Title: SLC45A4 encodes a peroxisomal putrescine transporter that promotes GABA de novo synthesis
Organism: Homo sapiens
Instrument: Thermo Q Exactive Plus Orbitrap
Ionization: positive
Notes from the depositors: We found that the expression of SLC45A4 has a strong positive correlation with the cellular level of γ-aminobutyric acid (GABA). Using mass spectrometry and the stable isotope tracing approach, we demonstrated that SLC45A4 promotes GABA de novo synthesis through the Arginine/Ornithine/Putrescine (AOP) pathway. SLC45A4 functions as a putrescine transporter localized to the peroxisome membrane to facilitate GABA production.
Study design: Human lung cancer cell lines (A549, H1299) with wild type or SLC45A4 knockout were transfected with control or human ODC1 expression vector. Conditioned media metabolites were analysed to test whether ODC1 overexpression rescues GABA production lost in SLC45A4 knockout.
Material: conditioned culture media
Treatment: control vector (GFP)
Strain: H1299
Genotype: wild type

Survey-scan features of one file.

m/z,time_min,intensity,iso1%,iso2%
167.155,0.10,2.3e6,10,-
87.092,0.10,3.1e5,-,-
85.077,0.20,3.3e5,-,-
139.123,0.21,3.2e6,-,-
128.119,0.21,8.6e5,7,-
195.161,0.30,5.8e5,-,-
134.118,0.40,6.2e5,7,-
554.906,0.65,2.8e6,19,5
571.933,0.65,2.0e6,19,-
537.879,0.65,7.9e5,19,-
578.906,0.65,6.2e5,22,-
552.911,0.66,5.3e5,15,-
569.937,0.66,3.4e5,-,-
571.933,0.96,1.3e6,-,-
101.108,1.09,4.5e5,-,-
663.454,1.18,5.3e5,-,-
393.286,1.19,1.3e7,23,3
554.906,1.19,6.6e6,18,4
571.933,1.19,4.9e6,19,-
434.313,1.19,2.6e6,24,4
680.481,1.19,2.2e6,46,11
376.260,1.19,2.0e6,23,-
537.879,1.19,1.9e6,19,4
400.306,1.19,1.7e6,21,4
504.324,1.19,1.6e6,32,5
578.906,1.19,1.6e6,21,6
421.318,1.19,1.3e6,23,4
552.911,1.19,1.3e6,19,-
356.280,1.19,7.4e5,22,-
721.507,1.19,6.3e5,53,15
614.939,1.19,6.1e5,20,-
488.359,1.20,3.0e6,30,5
444.332,1.20,2.7e6,24,4
432.239,1.20,6.8e5,-,-
398.242,1.20,4.6e5,-,-
415.212,1.20,3.5e5,30,-
532.385,1.22,3.1e6,31,5
576.411,1.22,3.0e6,33,7
620.437,1.22,2.5e6,35,8
664.463,1.22,2.1e6,37,7
473.265,1.22,6.8e5,27,-
360.363,1.22,1.1e6,28,-
709.493,1.22,4.9e5,26,-
753.519,1.22,3.5e5,28,-
332.331,1.24,2.3e6,24,3
708.489,1.24,1.3e6,-,-
752.516,1.24,7.4e5,-,-
796.542,1.24,4.2e5,44,13
535.884,1.24,3.6e5,14,-
569.937,1.24,9.6e5,-,-
597.913,1.24,6.8e5,-,-
304.300,1.25,3.9e5,25,-
313.322,1.26,2.5e6,20,2
288.290,1.27,4.8e5,19,-
222.055,1.40,1.2e6,-,-
206.078,1.41,3.8e5,-,-
606.370,1.41,3.2e5,65,-
628.383,1.41,3.0e5,29,-
129.139,1.42,3.6e5,-,-
584.357,1.42,3.0e5,51,-
146.165,1.42,6.4e6,8,-
152.203,1.42,2.0e6,4,-
150.179,1.42,4.5e5,-,-
151.197,1.42,3.8e5,-,-
203.223,1.42,3.4e5,12,-
176.140,1.43,6.5e5,8,-
182.032,1.43,5.7e5,-,-
166.052,1.43,3.3e5,-,-
222.005,1.44,8.8e5,-,-
176.997,1.44,3.3e5,-,-
167.049,1.44,4.3e5,-,-
119.090,1.44,3.4e5,-,-
241.050,1.45,1.6e6,-,-
140.002,1.45,1.4e6,5,-
217.105,1.45,4.5e5,-,-
160.076,1.45,3.4e5,-,-
225.072,1.45,4.6e5,-,-
118.087,1.46,6.1e6,-,-
200.023,1.46,1.7e6,7,-
194.118,1.46,4.2e5,-,-
175.001,1.46,8.8e5,-,-
184.046,1.46,3.6e5,-,-
173.079,1.53,4.6e5,-,-
554.906,1.75,2.8e7,20,4
571.933,1.75,2.4e7,20,5
537.879,1.75,7.5e6,18,5
578.906,1.75,6.2e6,22,5
552.911,1.75,5.2e6,17,-
569.937,1.75,4.5e6,18,-
614.939,1.75,1.7e6,21,5
597.913,1.75,1.7e6,20,4
595.934,1.75,1.5e6,19,-
535.884,1.75,1.4e6,19,-
576.911,1.75,1.2e6,18,-
588.959,1.75,1.1e6,21,5
619.882,1.75,6.1e5,24,6
573.912,1.75,4.4e5,58,15
550.915,1.75,3.5e5,15,-
593.937,1.75,3.2e5,16,-
512.896,1.75,3.0e5,17,-
619.882,1.84,9.0e5,21,6
573.912,1.85,6.5e5,59,14
495.869,1.85,4.2e5,18,-
554.906,1.85,5.0e7,20,5
571.933,1.85,3.4e7,20,5
537.879,1.85,1.5e7,18,5
578.906,1.85,1.4e7,22,5
552.911,1.85,9.3e6,18,-
569.937,1.85,6.6e6,17,-
597.913,1.85,3.3e6,19,5
595.934,1.85,2.9e6,20,-
614.939,1.85,2.8e6,19,6
535.884,1.85,2.7e6,17,-
576.911,1.85,2.6e6,18,-
588.959,1.85,1.5e6,18,4
550.916,1.85,5.6e5,16,-
593.937,1.85,5.5e5,17,-
512.896,1.85,5.0e5,23,-
612.942,1.85,4.8e5,42,-
478.861,1.85,4.4e5,20,-
567.942,1.85,4.2e5,15,-
556.886,1.85,4.0e5,14,-
379.252,1.86,8.2e5,16,-
362.226,1.86,5.3e5,-,-
244.094,1.91,4.9e5,-,-
383.204,1.93,1.1e6,20,-
277.128,1.94,5.7e5,-,-
274.274,1.94,3.1e5,-,-
193.144,1.94,8.1e5,10,-
242.079,1.94,5.8e5,-,-
225.052,1.94,4.3e5,-,-
117.103,1.94,3.1e5,-,-
251.186,1.95,5.7e5,13,-
288.290,1.95,4.2e5,-,-
101.108,1.96,7.9e5,-,-
114.092,1.96,7.5e5,7,-
208.170,1.97,5.7e5,16,58
227.068,1.97,3.7e5,-,-
263.160,1.97,5.8e5,10,-
219.134,1.97,4.5e5,-,-
193.002,1.97,4.5e5,-,-
310.201,1.99,7.9e5,31,-
203.068,1.99,6.8e5,9,-
307.187,1.99,4.2e5,-,-
244.264,1.99,4.2e5,16,-
123.056,2.00,2.3e6,7,-
309.127,2.00,1.0e7,16,4
169.134,2.00,2.7e6,10,-
130.159,2.00,9.9e5,8,-
367.180,2.00,6.5e5,18,-
202.084,2.00,4.9e5,-,-
205.147,2.00,3.8e5,-,-
230.248,2.00,3.0e5,-,-
156.139,2.00,3.0e5,-,-
195.123,2.01,3.6e6,9,1
300.202,2.01,1.6e6,13,-
256.176,2.01,1.5e6,11,-
239.149,2.01,1.5e6,10,-
344.228,2.01,1.3e6,14,-
388.254,2.01,9.7e5,16,-
331.109,2.01,7.5e5,16,-
432.281,2.01,7.1e5,20,-
476.307,2.01,6.4e5,22,-
496.340,2.01,6.2e5,28,-
520.333,2.01,5.5e5,26,-
564.360,2.01,4.2e5,29,-
230.079,2.01,4.1e5,-,-
524.372,2.01,3.8e5,-,-
608.386,2.01,3.1e5,34,-
212.149,2.01,6.9e5,-,-
217.105,2.01,5.5e5,-,-
283.175,2.01,3.5e5,-,-
419.276,2.02,7.4e5,24,-
124.087,2.02,4.2e5,-,-
554.906,2.03,1.8e7,20,4
571.933,2.03,1.2e7,20,4
537.879,2.03,5.6e6,18,4
578.906,2.03,5.1e6,22,5
552.911,2.03,3.5e6,16,-
569.937,2.03,2.3e6,18,-
597.913,2.03,1.4e6,20,5
614.939,2.03,1.2e6,21,-
535.884,2.03,1.0e6,15,-
576.911,2.03,9.1e5,23,-
595.935,2.03,8.7e5,18,-
588.959,2.03,4.8e5,22,-
619.882,2.03,3.2e5,26,-
202.180,2.05,6.2e5,11,-
173.079,2.06,4.9e5,-,-
146.165,2.09,7.5e5,8,-
578.906,2.12,2.2e6,21,6
555.909,2.12,1.9e6,-,-
597.913,2.12,7.6e5,-,-
614.939,2.12,7.3e5,23,-
538.881,2.12,5.2e5,-,-
535.884,2.12,5.1e5,-,-
595.935,2.12,3.8e5,-,-
573.936,2.12,3.6e5,13,-
552.911,2.13,1.9e6,-,-
576.911,2.13,4.1e5,-,-
200.023,2.15,3.5e5,-,-
576.911,2.32,3.9e5,-,-
588.959,2.32,3.4e5,18,-
595.935,2.32,3.6e5,24,-
170.081,2.33,5.6e6,8,-
554.906,2.42,1.1e7,20,4
571.933,2.42,8.6e6,19,5
537.879,2.42,3.0e6,18,4
578.906,2.42,2.5e6,19,5
552.911,2.42,2.1e6,17,-
569.937,2.42,1.6e6,18,-
535.884,2.42,5.5e5,-,-
576.911,2.42,5.2e5,-,-
595.934,2.42,4.4e5,18,-
588.959,2.42,3.7e5,18,-
578.906,2.52,2.6e6,21,-
555.909,2.52,2.2e6,23,-
572.935,2.52,1.7e6,-,-
569.937,2.52,1.6e6,17,-
595.934,2.52,4.0e5,-,-
569.937,2.63,1.7e6,17,-
614.939,2.63,8.7e5,22,7
597.913,2.63,8.7e5,22,6
535.884,2.63,6.0e5,-,-
591.938,2.63,3.5e5,27,37
554.906,2.64,1.2e7,20,-
571.933,2.64,9.3e6,20,5
537.879,2.64,3.2e6,18,5
578.906,2.64,2.6e6,23,-
552.911,2.64,2.3e6,16,-
576.911,2.64,5.1e5,22,-
595.934,2.64,4.3e5,24,-
588.959,2.64,4.0e5,19,-
591.938,2.73,3.7e5,29,30
595.934,2.73,4.5e5,-,-
137.046,2.79,4.5e5,-,-
556.910,2.83,5.4e5,-,-
595.934,2.83,4.3e5,-,-
591.938,2.83,3.3e5,28,-
114.067,2.84,3.0e5,-,-
554.906,2.91,1.2e7,20,-
571.933,2.91,9.4e6,20,5
537.879,2.91,3.3e6,18,4
578.906,2.91,2.7e6,22,5
552.911,2.91,2.2e6,17,-
569.937,2.91,1.8e6,18,-
614.939,2.91,9.4e5,22,-
597.913,2.91,9.2e5,22,-
535.884,2.91,6.4e5,-,-
576.911,2.91,5.5e5,19,-
588.959,2.91,4.2e5,-,-
591.938,2.91,3.9e5,32,30
595.934,2.91,5.4e5,19,-
574.912,2.91,3.7e5,24,-
139.988,2.97,4.3e5,-,-
240.028,2.97,3.1e5,-,-
199.001,2.98,9.0e6,7,40
175.001,2.98,5.9e5,-,-
157.974,2.98,3.2e5,-,-
554.906,3.03,1.2e7,20,4
571.933,3.03,9.6e6,20,4
537.879,3.03,3.2e6,18,5
578.906,3.03,2.7e6,21,5
552.911,3.03,2.2e6,18,-
569.937,3.03,1.8e6,18,-
597.913,3.03,9.7e5,20,5
614.939,3.03,9.7e5,19,6
535.884,3.03,6.2e5,-,-
576.911,3.03,5.7e5,-,-
595.934,3.03,4.7e5,20,-
588.959,3.03,4.7e5,-,-
591.938,3.03,4.0e5,23,27
574.912,3.03,3.3e5,28,-
202.994,3.04,5.0e5,-,-
597.913,3.14,5.5e5,19,-
588.959,3.14,3.5e5,18,-
591.938,3.14,3.4e5,28,26
554.906,3.15,9.9e6,20,5
571.933,3.15,8.0e6,19,5
537.879,3.15,2.7e6,18,-
578.906,3.15,2.2e6,22,5
552.911,3.15,1.9e6,17,-
569.937,3.15,1.5e6,17,-
614.939,3.15,5.5e5,-,-
535.884,3.15,5.1e5,18,-
576.911,3.15,4.3e5,21,-
595.934,3.15,3.9e5,18,-
144.041,3.16,3.0e5,-,-
112.051,3.18,1.0e6,-,-
186.062,3.18,6.5e5,-,-
711.070,3.26,7.6e5,14,-
713.067,3.26,9.3e5,13,77
717.062,3.26,4.0e5,-,-
709.073,3.26,3.9e5,13,-
576.911,3.35,4.9e5,23,-
595.934,3.35,4.2e5,21,-
591.938,3.35,3.7e5,29,-
574.912,3.35,3.0e5,29,-
588.959,3.36,3.8e5,18,-
89.035,3.38,9.8e5,-,-
204.052,3.38,4.0e5,-,-
231.063,3.38,5.1e5,10,-
122.082,3.40,6.9e5,-,-
597.913,3.45,7.8e5,-,-
173.079,3.45,5.4e5,-,-
591.938,3.45,3.4e5,32,37
554.906,3.46,1.2e7,19,4
571.933,3.46,9.6e6,19,5
537.879,3.46,3.3e6,19,5
578.906,3.46,2.8e6,21,5
552.911,3.46,2.3e6,16,-
569.937,3.46,1.9e6,17,-
614.939,3.46,7.5e5,23,-
535.884,3.46,6.4e5,-,-
576.911,3.46,5.4e5,22,-
595.935,3.46,4.6e5,20,-
588.959,3.46,4.6e5,15,-
215.126,3.46,3.1e5,-,-
205.097,3.50,7.1e5,-,-
619.882,3.56,3.5e5,-,-
554.906,3.56,1.6e7,19,4
571.933,3.56,1.2e7,21,5
537.879,3.56,4.4e6,19,5
578.906,3.56,3.8e6,20,5
552.911,3.56,3.0e6,17,-
569.937,3.56,2.4e6,17,-
614.939,3.56,1.2e6,23,5
597.913,3.56,1.2e6,23,5
535.884,3.56,8.2e5,17,-
576.911,3.56,7.4e5,19,-
595.934,3.56,6.5e5,20,-
588.959,3.56,5.7e5,19,-
591.938,3.56,3.8e5,32,40
574.912,3.56,3.4e5,27,-
554.906,3.67,1.8e7,20,4
571.933,3.67,1.5e7,20,4
537.879,3.67,5.5e6,19,4
578.906,3.67,4.4e6,21,5
552.911,3.67,3.5e6,17,-
569.938,3.67,2.8e6,16,-
614.939,3.67,1.6e6,19,5
597.913,3.67,1.6e6,21,6
535.884,3.67,1.0e6,18,-
576.911,3.67,8.5e5,21,-
595.934,3.67,8.5e5,18,-
588.959,3.67,6.8e5,16,-
619.883,3.67,4.5e5,21,-
591.938,3.67,3.7e5,27,51
574.912,3.67,3.3e5,28,-
550.915,3.67,3.2e5,-,-
120.081,3.71,1.0e6,-,-
166.087,3.72,4.7e6,-,-
167.090,3.74,5.0e5,-,-
554.906,3.77,2.4e7,20,5
571.933,3.77,1.8e7,20,5
537.879,3.77,6.9e6,19,5
578.906,3.77,5.7e6,21,5
552.911,3.77,4.5e6,17,-
569.937,3.77,3.3e6,18,-
597.913,3.77,2.2e6,20,-
614.939,3.77,1.9e6,22,5
535.884,3.77,1.3e6,17,-
576.911,3.77,1.2e6,19,-
595.933,3.77,1.0e6,23,-
588.959,3.77,8.0e5,16,-
619.882,3.77,6.4e5,26,-
591.938,3.77,4.0e5,23,56
214.988,3.77,3.6e5,-,-
574.912,3.77,3.6e5,-,-
550.915,3.77,3.4e5,20,-
554.906,3.87,2.4e7,20,4
571.933,3.87,1.8e7,21,4
537.879,3.87,7.1e6,18,4
578.906,3.87,6.0e6,21,4
552.911,3.87,4.5e6,16,-
569.937,3.87,3.3e6,17,-
597.912,3.87,2.3e6,19,5
614.939,3.87,2.1e6,22,5
535.884,3.87,1.3e6,16,-
595.933,3.87,1.1e6,19,-
576.911,3.87,1.1e6,20,-
588.959,3.87,8.2e5,18,-
619.882,3.87,6.4e5,23,7
612.942,3.87,3.8e5,39,-
550.915,3.87,3.5e5,16,-
591.938,3.87,3.4e5,26,79
574.912,3.87,3.3e5,32,-
202.994,3.89,5.8e5,-,-
157.975,3.89,3.8e5,-,-
241.050,3.89,3.4e5,-,-
104.993,3.92,3.8e5,-,-
199.001,3.93,1.0e7,7,39
175.001,3.93,6.4e5,-,-
139.988,3.93,4.8e5,-,-
240.028,3.94,3.4e5,-,-
88.051,3.96,4.4e6,2,-
571.933,3.97,1.6e7,21,5
569.937,3.97,3.0e6,17,-
597.913,3.97,1.9e6,24,5
614.939,3.97,1.8e6,21,5
